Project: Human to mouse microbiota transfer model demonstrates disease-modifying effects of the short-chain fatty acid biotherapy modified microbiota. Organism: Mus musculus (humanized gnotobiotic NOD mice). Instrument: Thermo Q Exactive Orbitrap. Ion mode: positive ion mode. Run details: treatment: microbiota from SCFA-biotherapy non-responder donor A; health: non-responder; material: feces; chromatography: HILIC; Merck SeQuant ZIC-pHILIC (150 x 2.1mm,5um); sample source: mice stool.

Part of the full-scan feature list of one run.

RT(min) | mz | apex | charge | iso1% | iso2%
3.20 | 491.4300 | 6.3e6 | - | - | -
3.22 | 608.4685 | 5.3e6 | 1 | 55 | -
3.22 | 634.5420 | 5.3e6 | 1 | 47 | -
3.23 | 680.4767 | 9.9e6 | 1 | 53 | -
3.25 | 490.4267 | 1.7e7 | - | - | -
3.29 | 429.3734 | 1.4e7 | 1 | 31 | 9
3.29 | 806.5697 | 4.8e6 | 1 | 48 | -
3.31 | 758.5700 | 1.4e7 | 1 | 50 | -
3.31 | 782.5701 | 8.1e6 | 1 | 51 | -
3.31 | 413.3785 | 7.2e6 | 1 | 35 | -
3.31 | 495.3093 | 6.6e6 | - | - | -
3.31 | 427.3581 | 6.3e6 | 1 | 29 | -
3.31 | 760.5836 | 6.0e6 | 1 | 53 | -
3.31 | 784.5850 | 5.7e6 | 1 | 52 | -
3.31 | 463.3792 | 5.4e6 | - | - | -
3.35 | 445.3685 | 7.0e6 | - | - | -
3.37 | 411.3630 | 6.1e6 | - | - | -
3.37 | 385.3472 | 5.1e6 | - | - | -
3.38 | 466.3900 | 6.9e6 | 1 | 29 | 8
3.40 | 535.2717 | 8.7e6 | 1 | 37 | -
3.40 | 736.5899 | 5.0e6 | 1 | 49 | 30
3.43 | 420.3139 | 2.3e7 | 1 | 29 | -
3.43 | 374.3278 | 7.1e6 | - | - | -
3.44 | 734.5757 | 6.8e6 | - | - | -
3.46 | 695.3079 | 7.2e6 | - | - | -
3.49 | 372.3113 | 8.0e7 | 1 | 24 | -
3.49 | 355.2848 | 3.2e7 | 1 | 24 | -
3.49 | 370.2957 | 1.1e7 | 1 | 23 | -
3.49 | 263.2375 | 9.3e6 | 1 | 22 | -
3.49 | 283.2637 | 7.7e6 | 1 | 20 | -
3.49 | 299.2588 | 7.3e6 | 1 | 22 | -
3.49 | 316.2851 | 6.5e6 | 1 | 22 | -
3.49 | 318.3009 | 6.3e6 | 1 | 27 | -
3.49 | 314.2694 | 5.6e6 | - | - | -
3.49 | 281.2484 | 5.2e6 | - | - | -
3.49 | 304.2488 | 4.8e6 | - | - | -
3.50 | 279.2324 | 1.8e7 | - | - | -
3.50 | 295.2273 | 1.6e7 | 1 | 21 | -
3.50 | 353.2691 | 1.3e7 | - | - | -
3.50 | 337.2741 | 7.5e6 | - | - | -
3.52 | 293.2116 | 5.1e6 | - | - | -
3.55 | 394.2938 | 4.9e6 | - | - | -
3.57 | 277.2167 | 1.1e7 | - | - | -
3.63 | 330.2647 | 5.6e6 | 1 | 28 | -
3.64 | 297.2430 | 2.1e7 | - | - | -
3.64 | 315.2536 | 1.8e7 | - | - | -
3.64 | 393.2865 | 8.7e6 | - | - | -
3.67 | 432.2390 | 1.3e7 | - | - | -
3.69 | 490.2918 | 1.4e7 | 1 | 32 | -
3.69 | 502.3531 | 5.5e6 | 1 | 28 | -
3.70 | 282.2797 | 2.0e7 | - | - | -
3.70 | 332.2802 | 5.3e6 | 1 | 27 | -
3.72 | 415.2123 | 4.9e6 | - | - | -
3.78 | 317.2696 | 5.8e6 | 1 | 19 | -
3.94 | 207.1597 | 3.4e7 | 1 | 11 | 2
3.94 | 224.1862 | 1.9e7 | 1 | 12 | -
3.99 | 480.3091 | 5.1e6 | 1 | 36 | -
4.02 | 524.3720 | 2.5e7 | 1 | 33 | -
4.03 | 288.2902 | 9.6e6 | - | - | -
4.05 | 229.1440 | 8.5e6 | 1 | 13 | -
4.05 | 397.1796 | 8.4e6 | 1 | 26 | -
4.06 | 522.3559 | 1.3e7 | - | - | -
4.08 | 454.2937 | 2.4e7 | - | - | -
4.08 | 497.3447 | 1.6e7 | 1 | 21 | -
4.15 | 438.2990 | 5.2e6 | - | - | -
4.18 | 284.2956 | 6.5e6 | 1 | 28 | -
4.18 | 256.2640 | 5.8e6 | - | - | -
4.20 | 651.3612 | 7.6e6 | - | - | -
4.23 | 360.1477 | 6.6e6 | 1 | 17 | -
4.23 | 455.2980 | 5.0e6 | 1 | 26 | -
4.24 | 496.3408 | 5.7e7 | - | - | -
4.24 | 440.2779 | 4.0e7 | - | - | -
4.24 | 520.3351 | 1.1e7 | - | - | -
4.26 | 441.3734 | 1.1e7 | - | - | -
4.33 | 482.3251 | 5.5e6 | - | - | -
4.38 | 593.3332 | 2.9e7 | 1 | 35 | 9
4.38 | 534.3309 | 7.9e6 | 1 | 30 | -
4.45 | 303.1707 | 9.7e6 | 1 | 23 | -
4.50 | 457.3682 | 5.0e6 | 1 | 37 | -
4.51 | 441.2810 | 8.9e6 | 1 | 28 | -
4.57 | 592.3220 | 2.5e7 | - | - | -
4.57 | 125.0364 | 5.9e6 | - | - | -
4.60 | 426.2634 | 6.0e6 | - | - | -
4.62 | 591.3186 | 6.7e7 | - | - | -
4.64 | 400.1394 | 8.5e6 | 1 | 20 | -
4.67 | 452.3128 | 5.7e6 | 1 | 22 | -
4.68 | 639.3249 | 1.3e7 | 1 | 35 | 10
4.68 | 362.2541 | 1.1e7 | 1 | 20 | -
4.70 | 549.2909 | 6.3e6 | 1 | 31 | -
4.70 | 423.2748 | 5.6e6 | 1 | 27 | -
4.79 | 441.3732 | 8.6e6 | - | - | -
4.80 | 518.3499 | 1.1e7 | - | - | -
4.83 | 457.3681 | 5.1e6 | - | - | -
4.85 | 533.3272 | 2.7e7 | - | - | -
4.85 | 586.3424 | 5.6e6 | - | - | -
4.86 | 534.3370 | 1.0e7 | 1 | 23 | -
4.91 | 426.3222 | 3.4e7 | 1 | 27 | 5
4.91 | 245.1863 | 7.3e6 | 1 | 13 | -
4.92 | 319.1657 | 4.8e6 | 1 | 22 | -
4.95 | 639.3245 | 1.9e7 | 1 | 33 | 9
